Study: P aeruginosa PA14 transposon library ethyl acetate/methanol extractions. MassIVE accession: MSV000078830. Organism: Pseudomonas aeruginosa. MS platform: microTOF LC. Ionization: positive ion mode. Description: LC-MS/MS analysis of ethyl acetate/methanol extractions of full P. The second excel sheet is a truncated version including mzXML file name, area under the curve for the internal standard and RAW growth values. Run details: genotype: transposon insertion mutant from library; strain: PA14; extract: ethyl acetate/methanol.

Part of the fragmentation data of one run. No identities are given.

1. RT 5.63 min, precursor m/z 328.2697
326.3855(7), 326.2486(100), 245.1185(10), 201.1031(9), 200.1101(9), 198.1046(6), 192.0654(6), 187.0584(6), 186.0943(6), 185.0849(13), 184.0769(26), 172.0704(30), 168.0791(11), 159.0681(17), 147.0301(7), 127.0333(9)

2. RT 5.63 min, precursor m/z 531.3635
511.3255(15), 329.1317(5), 270.1761(7), 245.1784(5), 244.1715(6), 214.1146(5), 199.1691(21), 181.1610(33), 179.1439(21), 171.1420(30), 164.1482(8), 164.0339(5), 163.1512(17), 161.1320(29), 154.1391(7), 153.1277(100), 143.1100(8), 137.1361(20), 135.1171(25), 129.0961(5), 119.0873(10), 111.1105(10), 107.0881(12), 105.0708(5), 97.0652(10), 93.0696(5), 83.0874(5), 81.0639(5)

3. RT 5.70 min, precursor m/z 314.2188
312.2149(14), 277.1877(24), 226.0748(19), 217.9930(23), 201.0759(25), 189.0823(33), 188.0771(44), 186.0640(36), 184.0717(29), 176.0668(25), 175.0642(100), 159.0713(37), 158.0568(19)

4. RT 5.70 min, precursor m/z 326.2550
324.2356(14), 245.1084(21), 237.1219(12), 213.1084(19), 198.0776(18), 186.0877(17), 185.0840(58), 184.0784(33), 173.0941(18), 172.0708(68), 168.0746(16), 160.0825(14), 159.0683(100), 146.0324(36), 145.0199(12), 119.0664(16), 95.0662(27)

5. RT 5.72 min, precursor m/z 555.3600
553.3273(15), 537.3505(14), 535.3749(11), 529.6004(19), 465.2601(13), 451.2740(11), 438.1641(11), 411.2991(11), 411.2060(26), 410.2956(43), 409.2889(100), 409.1624(13), 385.2185(65), 357.1894(67), 353.1309(11), 338.2125(11), 315.8890(16), 313.0911(11), 288.2036(19), 287.2089(10), 285.1388(12), 239.1602(25), 221.1569(13), 211.1314(98), 201.1753(13), 187.0636(18), 182.0537(12), 111.0819(15)

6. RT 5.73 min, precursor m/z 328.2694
326.3698(10), 326.2477(100), 301.1461(4), 263.0576(6), 256.7895(4), 255.1323(5), 245.1084(4), 228.1110(6), 203.0934(5), 186.0976(11), 185.0839(22), 184.0803(14), 173.0857(6), 172.0760(23), 168.0002(6), 160.0789(8), 159.0682(46), 158.0568(6), 148.0209(4), 146.9991(5), 91.0394(6)

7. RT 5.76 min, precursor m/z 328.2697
326.3737(30), 326.2531(86), 310.1829(32), 256.1362(22), 228.1302(30), 224.1049(37), 217.0717(25), 205.0813(24), 203.1054(31), 201.1753(22), 198.0865(54), 185.0847(32), 184.0716(36), 172.0725(100), 159.0683(95), 146.0270(70), 142.9701(24), 85.0304(32)

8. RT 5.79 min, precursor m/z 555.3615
537.3583(8), 454.0348(8), 453.2474(8), 414.2316(7), 413.2726(10), 410.2984(29), 409.2946(100), 391.2866(7), 385.2234(47), 358.1872(11), 357.1887(80), 354.3294(10), 332.1911(8), 313.0955(8), 306.1437(9), 301.1017(10), 287.1548(7), 286.1827(7), 268.1785(7), 263.0471(7), 239.1649(37), 226.1609(12), 212.1392(16), 211.1313(96), 210.0767(9), 187.0659(9), 183.0009(8), 169.0476(17)

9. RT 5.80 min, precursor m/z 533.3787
250.9098(4), 242.1589(3), 217.1802(3), 200.1808(4), 199.1705(43), 182.1627(14), 181.1606(100), 172.1425(8), 171.1399(39), 164.1504(9), 163.1488(86), 154.1303(9), 153.1303(99), 143.0921(5), 139.1481(4), 136.1218(5), 135.1176(33), 125.0968(7), 123.1161(3), 121.0987(8), 113.0936(3), 111.1183(5), 99.0672(4), 97.0741(3), 95.0876(6), 85.0555(5), 83.0886(6), 81.0695(5)

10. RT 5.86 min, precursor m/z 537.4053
340.3109(27), 259.1542(20), 229.9629(22), 225.0409(43), 200.1730(30), 183.1733(22), 181.1604(59), 163.1564(40), 154.1306(100), 153.1356(21), 139.1324(21), 135.1246(34), 112.1255(41), 87.0998(29)

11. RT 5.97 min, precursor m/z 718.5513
579.5279(9), 579.1237(5), 578.5130(24), 577.5193(100), 576.5038(6), 575.5186(4), 446.9722(6), 314.2138(6), 308.3042(6), 282.2717(6), 265.2558(15), 239.2361(6), 222.1051(6), 163.1448(7), 137.1321(7), 135.1216(8), 95.0721(9), 83.0903(6)

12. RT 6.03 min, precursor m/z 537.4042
521.4045(65), 497.2692(56), 419.2678(62), 339.1044(74), 286.1733(100)

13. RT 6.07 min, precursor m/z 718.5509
700.3293(7), 579.5240(7), 578.5134(23), 577.5205(100), 576.4900(7), 575.5062(7), 378.1854(8), 340.2904(6), 339.2917(6), 325.9709(5), 313.2776(12), 309.3041(13), 308.2888(5), 306.1662(7), 290.2088(7), 282.2794(12), 275.2597(6), 266.2512(17), 265.2473(5), 239.2335(6), 166.9197(5), 142.0191(9), 95.0830(19), 85.1069(7)

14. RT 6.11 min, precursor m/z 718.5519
659.2700(6), 579.5223(6), 578.5222(22), 577.5190(100), 576.4930(7), 432.0742(5), 360.9342(6), 339.2958(3), 313.2771(5), 308.2965(12), 282.2725(5), 265.2636(5), 247.2459(10), 240.2429(5), 239.2342(19), 221.2608(5), 184.0713(7), 177.1676(5), 113.1400(7), 95.0909(5)

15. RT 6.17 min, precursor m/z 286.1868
286.1829(100), 229.0459(4), 227.0919(4), 214.0960(4), 202.0928(7), 201.0761(9), 200.0755(8), 199.1196(3), 197.0833(4), 190.0868(3), 189.0812(4), 188.0710(16), 187.0553(4), 186.0568(37), 185.0849(9), 183.0647(6), 177.0663(5), 176.0654(13), 175.0651(43), 173.0942(4), 159.0716(5), 147.0694(3), 146.0580(8), 143.0694(4), 133.0509(4), 132.0530(5), 130.0611(4), 105.0403(3)

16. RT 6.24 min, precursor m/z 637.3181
621.2778(3), 583.2401(7), 582.2451(21), 581.2417(100), 581.0894(4), 558.1964(4), 555.5042(4), 526.1944(13), 525.1799(29), 469.1057(5), 449.1360(5), 413.0614(5), 394.0868(8), 393.0856(41), 338.0228(7), 337.0258(90), 295.1128(3), 260.9938(4), 240.0948(3), 239.0500(10), 227.0477(4), 180.0895(4), 175.0110(3), 161.1306(6), 153.1197(4), 148.1216(3), 147.1169(21), 83.0555(4)

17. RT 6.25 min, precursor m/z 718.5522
660.2853(6), 633.2499(6), 599.3449(7), 581.2430(5), 579.5226(8), 578.5168(30), 577.5181(100), 419.2406(6), 410.3746(5), 339.2870(7), 337.0292(6), 308.3018(7), 305.2408(7), 300.1179(8), 282.2813(19), 265.2468(7), 247.2381(7), 240.2490(11), 239.2364(11), 204.0601(5), 168.9762(9), 155.1803(8), 150.1374(5), 149.1395(5), 136.1191(6), 97.1027(7), 95.0909(6), 85.1068(6)

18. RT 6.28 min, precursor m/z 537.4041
437.4700(100), 262.1999(68), 228.1877(97), 188.0706(59)

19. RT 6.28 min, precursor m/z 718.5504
580.5210(9), 579.5125(11), 578.5214(46), 577.5211(100), 551.4855(6), 480.3167(5), 393.2302(6), 339.2891(18), 318.9773(5), 313.2845(9), 309.3412(6), 308.2884(8), 291.2299(7), 282.2793(15), 265.2534(11), 258.1494(6), 247.2448(11), 239.2400(12), 219.1611(7), 155.1454(6), 149.1317(8), 137.1248(9), 123.1270(6), 111.1154(12), 97.1027(5), 81.0695(7)

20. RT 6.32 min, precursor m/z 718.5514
582.2418(4), 579.5438(6), 578.5169(33), 577.5168(100), 437.2831(4), 339.2972(10), 313.2723(13), 310.3171(5), 299.9631(7), 283.2834(6), 282.2870(6), 275.2566(5), 265.2558(14), 240.2428(4), 239.2408(8), 137.1397(7), 135.1170(10), 111.1111(7), 97.1007(9), 95.0846(16), 82.0710(7), 81.0694(6)

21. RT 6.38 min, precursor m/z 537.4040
537.3969(100), 535.4103(4), 496.2847(11), 304.2356(8), 265.2538(4), 257.2393(4), 205.1271(5), 149.1319(5), 132.0969(7), 111.1156(7)

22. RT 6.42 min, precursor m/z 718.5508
625.4486(6), 579.5193(8), 578.5233(39), 577.5190(100), 436.3121(4), 340.3026(3), 339.2870(7), 321.2817(5), 314.2715(5), 313.2765(14), 308.2900(5), 291.2742(4), 282.2758(13), 269.1192(4), 266.2619(7), 265.2579(9), 251.1930(4), 247.2371(12), 239.2408(10), 221.2235(4), 165.1754(4), 142.1713(4), 124.0129(4), 123.1202(5), 109.0982(4), 95.0849(5), 86.1095(4), 83.0848(4)

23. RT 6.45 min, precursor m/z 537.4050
496.2990(100), 418.3152(49), 334.3439(42), 257.2494(53)

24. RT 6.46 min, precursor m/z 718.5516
579.5198(22), 578.5233(47), 577.5196(100), 512.3908(6), 496.3027(5), 455.2719(5), 444.2691(6), 340.2905(6), 339.2886(16), 313.2758(9), 311.2279(7), 308.2872(7), 282.2815(15), 281.2561(7), 265.2547(23), 249.2570(5), 239.2264(8), 238.1831(8), 191.1867(6), 165.1705(6), 152.1514(5), 149.1319(6), 123.1201(16), 111.1156(7), 109.1025(19), 95.0848(5), 85.1069(7), 83.0905(7)

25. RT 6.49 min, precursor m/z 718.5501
659.8121(4), 578.5247(54), 577.5157(100), 575.5764(7), 568.3629(6), 551.3222(5), 445.3180(4), 339.3009(11), 327.3190(5), 314.2828(4), 313.2785(5), 282.2848(23), 275.2600(5), 272.8859(5), 266.2515(4), 265.2506(11), 247.2387(4), 240.2436(4), 239.2319(4), 111.1224(6), 109.1063(5), 97.1029(6), 95.0881(5)

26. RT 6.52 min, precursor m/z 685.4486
668.1386(66), 554.3644(66), 553.3638(53), 496.2655(63), 480.1363(72), 440.1949(75), 425.1348(59), 406.3314(81), 363.1788(72), 327.2267(100), 251.1627(69), 168.0087(81)

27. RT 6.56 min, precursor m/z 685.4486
682.1567(55), 574.7002(100), 552.3090(79), 537.4022(69), 497.2821(76), 308.1094(66)

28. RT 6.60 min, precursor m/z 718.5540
579.5308(11), 578.5191(38), 577.5210(100), 551.3366(5), 518.9327(7), 480.3235(9), 437.6840(5), 340.9845(5), 313.2776(8), 310.2953(5), 308.2888(8), 289.0157(5), 282.2838(11), 275.2915(6), 265.2490(10), 263.2437(6), 247.2413(11), 239.2431(11), 222.2292(6), 169.1588(7), 155.1853(6), 151.1568(13), 123.1201(8), 111.1155(5), 109.1066(6), 97.1028(12), 95.0786(11), 81.0708(6)

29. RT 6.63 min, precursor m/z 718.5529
579.5208(12), 578.5200(39), 577.5192(100), 313.2780(5), 288.1931(5), 282.2816(27), 266.2619(6), 265.2634(5), 260.1600(5), 247.2487(7), 168.1491(5), 151.1391(5), 137.1326(6), 135.1174(6), 123.1202(6), 119.0874(8), 113.0928(4), 97.1029(12), 85.1011(9)

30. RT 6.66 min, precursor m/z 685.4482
683.8141(46), 683.3181(95), 553.3439(49), 552.3249(66), 498.2784(63), 496.2459(63), 495.2508(46), 484.4050(46), 481.2399(59), 445.9635(51), 439.2055(56), 396.8285(54), 362.2196(51), 328.0746(95), 311.2954(76), 184.9895(100)

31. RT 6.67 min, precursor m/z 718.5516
678.2919(6), 677.3129(7), 676.2953(7), 675.2583(9), 604.5218(13), 579.5193(19), 578.5141(27), 577.5205(100), 407.1537(7), 340.3012(10), 339.3069(10), 337.2639(7), 313.2747(13), 308.3001(9), 283.2844(12), 266.2617(7), 265.2480(8), 263.2231(7), 258.1601(7), 247.2486(7), 239.2403(27), 206.1873(9), 163.1534(6), 135.1247(7), 109.1025(12), 95.0849(10), 83.0843(9), 79.0566(8)

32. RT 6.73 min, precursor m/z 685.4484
685.4395(100), 683.4315(3), 665.4837(3), 577.5319(4), 552.3405(6), 497.2834(3), 496.2815(5), 495.3098(4), 445.2643(3), 442.9540(3), 439.2193(5), 387.1503(4), 365.2102(3), 355.2665(3), 288.2039(5)

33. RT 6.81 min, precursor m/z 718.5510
700.5155(4), 664.5025(5), 579.5322(10), 578.5236(41), 577.5190(100), 558.2578(5), 386.7865(5), 385.2963(6), 341.1613(5), 339.2928(3), 311.3180(4), 308.2891(12), 298.0243(7), 282.2780(10), 265.2575(9), 260.1610(5), 239.2388(14), 181.1263(4), 137.1400(10), 95.0911(5), 89.0558(6)

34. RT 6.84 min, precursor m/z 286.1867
284.2939(7), 281.9610(11), 220.1242(8), 215.0941(10), 214.0801(12), 202.0839(11), 200.0710(8), 192.0683(8), 190.0860(7), 188.0746(58), 187.9405(4), 187.0613(18), 186.0563(87), 184.0797(8), 176.0662(32), 175.0628(100), 174.0592(34), 171.0618(8), 170.0547(8), 160.0760(24), 159.0675(7), 152.9775(7), 147.0671(27), 146.0497(8), 133.0504(11), 120.0905(13)

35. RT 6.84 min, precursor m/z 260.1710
258.1489(10), 214.1324(17), 188.0694(32), 186.0566(27), 176.0718(27), 175.0610(100), 158.0613(21), 154.0673(19), 147.0704(42), 146.0503(8), 94.0618(19)

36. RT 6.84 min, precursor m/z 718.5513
580.5302(6), 579.5321(7), 578.5146(70), 577.5154(100), 575.5067(22), 454.2916(7), 449.1980(6), 444.2675(6), 340.2837(6), 339.2789(13), 320.2757(7), 313.2725(20), 289.2097(7), 286.1828(6), 282.2799(16), 266.2607(7), 265.2569(15), 247.2477(6), 240.2228(7), 239.2315(14), 152.1666(8), 143.1450(8), 113.0991(7), 97.0962(8), 95.0845(6), 85.1007(9), 81.0636(8), 71.0853(11)

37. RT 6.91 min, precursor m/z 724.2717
722.3749(6), 721.3407(4), 686.4496(5), 686.2278(9), 685.4433(12), 685.2306(40), 684.2385(25), 683.2343(100), 669.2009(7), 668.2089(5), 667.2041(11), 629.1757(3), 627.1573(3), 603.0196(3), 580.5232(3), 579.5300(4), 433.1254(3), 415.1135(5), 359.0456(3), 351.9589(4), 336.0366(3), 333.0413(3), 316.0484(3), 302.9789(6), 279.1123(3), 271.2148(3), 238.9515(3), 71.0857(3)

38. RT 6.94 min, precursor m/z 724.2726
721.3621(7), 686.4479(2), 686.2324(9), 685.4413(6), 685.2354(42), 684.2434(22), 683.2369(100), 669.2067(4), 668.2170(5), 667.2106(12), 629.1701(3), 628.1794(6), 627.1767(4), 579.5219(3), 549.2204(3), 477.0574(3), 417.0982(3), 415.1084(9), 401.0775(4), 399.0781(6), 361.0500(5), 359.0511(7), 349.0558(4), 334.0419(4), 333.0270(8), 292.9970(3), 263.0829(3), 250.1852(3)

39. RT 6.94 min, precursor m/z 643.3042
641.5580(38), 640.5736(38), 431.0450(42), 373.1723(56), 338.2147(42), 326.2377(52), 302.1776(100), 273.2033(44), 265.9618(54), 257.1897(54), 252.1549(38), 213.1936(58), 195.0407(46), 147.1238(46)

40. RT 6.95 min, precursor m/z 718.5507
715.4247(6), 683.2493(23), 604.5413(8), 579.5415(21), 578.5305(46), 577.5224(100), 575.5132(14), 556.3801(8), 519.3862(5), 511.0964(5), 322.2781(6), 314.2054(8), 309.2989(6), 304.1863(5), 288.1946(6), 283.2925(10), 282.2874(23), 266.2529(8), 265.2562(20), 247.2501(7), 240.2438(7), 239.2450(10), 221.1015(9), 155.1784(6), 138.1428(7), 97.1034(9), 96.0887(7)

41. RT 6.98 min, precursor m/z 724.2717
721.3550(12), 686.2339(13), 685.2369(39), 684.2428(30), 683.2354(100), 683.0341(4), 669.2045(12), 668.1856(6), 667.2054(15), 643.2944(4), 632.6931(4), 627.1682(9), 579.5268(6), 549.2189(4), 493.1456(7), 418.1119(4), 417.1067(6), 415.1147(4), 399.0803(9), 389.0858(4), 377.0648(4), 361.0580(5), 360.0898(4), 359.0452(6), 333.0341(8), 316.0268(4), 297.0953(4), 100.1031(4)

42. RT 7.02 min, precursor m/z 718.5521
676.3849(7), 579.5269(16), 578.5164(17), 577.5155(100), 576.5334(5), 575.4991(16), 574.4877(10), 435.1945(6), 425.2926(6), 420.9922(6), 338.3302(9), 335.9895(5), 316.1160(6), 313.2667(10), 309.2972(8), 308.3116(7), 301.2460(7), 282.2902(24), 265.2540(14), 250.1738(7), 239.2469(6), 237.1026(6), 212.2071(9), 167.0517(9), 109.1026(9)

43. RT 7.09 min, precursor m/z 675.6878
340.3496(6), 339.3475(25), 338.3428(100), 321.3140(28), 303.3001(7), 282.2878(5), 271.2274(6), 269.2661(4), 268.2595(5), 261.2525(5), 260.1693(4), 240.2342(11), 220.2107(6), 198.1858(9), 188.1414(6), 184.1674(10), 156.1335(9), 135.1198(8), 125.1237(5), 121.1062(6), 113.1202(6), 112.1259(4), 111.0823(5), 109.1001(7), 107.0818(4), 97.1031(9), 85.1013(6), 81.0698(4)

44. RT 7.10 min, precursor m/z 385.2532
385.2486(38), 382.4563(2), 382.3253(3), 325.3278(3), 287.1882(2), 275.1107(8), 274.1201(13), 273.1228(100), 255.2504(4), 231.1039(5), 227.0348(3), 162.9801(3), 161.9878(3), 160.9969(60), 118.9735(7), 104.0104(3), 102.0152(19), 84.9896(3), 83.0849(3), 77.0187(4), 72.0454(3)

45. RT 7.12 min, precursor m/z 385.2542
383.3339(1), 340.1960(2), 340.1137(1), 324.3385(1), 276.1272(2), 275.2383(2), 275.1194(11), 274.1233(24), 273.1223(100), 231.0983(3), 189.1428(2), 172.1142(2), 162.9921(5), 161.9911(4), 160.9965(73), 160.8089(2), 137.1323(2), 120.9724(2), 119.9721(2), 118.9746(13), 104.0105(5), 103.0184(2), 102.0108(21), 95.0909(1)

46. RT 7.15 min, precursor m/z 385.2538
337.0992(1), 329.3506(2), 303.3173(1), 288.2138(1), 286.2155(1), 276.1270(2), 275.1209(3), 274.1250(10), 273.1211(100), 272.9555(1), 272.1906(2), 247.2480(1), 231.0938(4), 214.1358(1), 200.9761(1), 162.9889(2), 161.9920(4), 160.9968(85), 126.0364(1), 120.9653(1), 119.9754(1), 118.9740(7), 103.0054(2), 102.0119(38), 84.9855(1)

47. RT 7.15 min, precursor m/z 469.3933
469.3874(100), 467.4458(6), 466.3256(6), 380.2823(7), 328.3220(5), 273.1800(8), 268.0320(6), 231.2111(4), 172.1185(17), 130.1625(6), 116.0532(4)

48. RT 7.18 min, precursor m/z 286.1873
284.3212(3), 284.1601(3), 268.1785(3), 242.1437(3), 240.2432(4), 230.1272(3), 229.1035(3), 216.1055(5), 202.0875(5), 200.0792(6), 199.0900(4), 188.0653(4), 187.0577(3), 186.0563(100), 184.0802(5), 177.0575(4), 176.0710(5), 175.0647(52), 174.0650(3), 172.0734(3), 171.0623(2), 162.0651(2), 159.0760(3), 158.0620(2), 155.0661(3), 147.0703(7), 146.0637(12), 131.0659(2)

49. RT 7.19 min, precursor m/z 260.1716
258.1514(31), 245.8572(9), 245.1282(9), 202.0984(6), 200.0738(7), 198.8047(9), 198.0954(7), 190.0865(7), 189.0715(14), 188.0723(43), 187.0582(10), 186.0552(17), 176.0704(9), 175.0648(100), 174.0596(6), 161.1163(7), 159.0599(6), 158.0727(7), 148.0674(10), 147.0698(36), 146.0624(21), 112.8759(6)

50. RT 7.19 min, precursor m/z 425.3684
423.3250(100), 422.3657(29), 379.3263(27), 324.9358(18), 290.0132(18), 276.1803(19), 224.0476(19), 221.1946(19), 210.1321(27)

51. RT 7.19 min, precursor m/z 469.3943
467.3748(75), 466.7943(79), 466.5327(44), 429.3366(60), 427.3052(56), 352.1971(67), 209.0893(60), 172.1170(100), 161.1405(40), 116.0534(46)
